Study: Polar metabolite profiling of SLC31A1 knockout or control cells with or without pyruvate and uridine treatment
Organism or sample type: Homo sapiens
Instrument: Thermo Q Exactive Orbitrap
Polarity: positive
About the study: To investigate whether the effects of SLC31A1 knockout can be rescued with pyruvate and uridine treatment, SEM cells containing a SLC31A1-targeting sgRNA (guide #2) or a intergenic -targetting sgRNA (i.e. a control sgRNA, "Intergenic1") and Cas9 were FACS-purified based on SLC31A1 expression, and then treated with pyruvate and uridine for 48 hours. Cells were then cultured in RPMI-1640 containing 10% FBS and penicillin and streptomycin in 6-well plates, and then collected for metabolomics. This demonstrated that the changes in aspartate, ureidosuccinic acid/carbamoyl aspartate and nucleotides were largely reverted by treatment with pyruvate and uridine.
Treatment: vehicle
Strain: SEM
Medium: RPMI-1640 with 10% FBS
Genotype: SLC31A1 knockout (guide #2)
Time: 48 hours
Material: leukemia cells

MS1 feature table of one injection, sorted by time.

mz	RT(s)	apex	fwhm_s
276.071	637	3.0e5	36
319.063	637	2.0e5	52
261.060	637	1.9e5	26
264.071	637	1.9e5	49
448.119	637	1.6e5	44
282.081	637	1.3e5	17
265.055	637	1.2e5	14
403.084	637	9.2e4	64
271.044	637	9.0e4	33
246.985	637	8.1e4	23
476.033	637	7.3e4	14
287.039	637	6.7e4	29
241.067	637	6.2e4	21
168.011	637	5.4e4	15
423.123	637	5.4e4	80
195.029	637	5.1e4	15
229.046	637	3.8e4	8
442.062	638	4.0e5	23
411.112	638	2.9e5	18
219.050	638	2.6e5	12
350.070	638	2.4e5	58
334.076	638	1.6e5	18
447.017	638	1.5e5	14
279.070	638	1.4e5	43
365.105	638	1.1e5	26
201.040	638	1.1e5	18
441.065	638	1.0e5	21
368.080	638	9.9e4	53
458.022	638	7.7e4	12
286.055	638	7.6e4	36
365.100	638	6.4e4	33
392.968	638	4.7e4	15
137.023	638	4.7e4	18
170.045	638	4.4e4	14
443.080	638	3.7e4	12
273.037	640	3.3e5	14
258.061	640	1.8e5	27
349.087	640	1.7e5	24
277.055	640	1.4e5	41
245.065	640	1.0e5	46
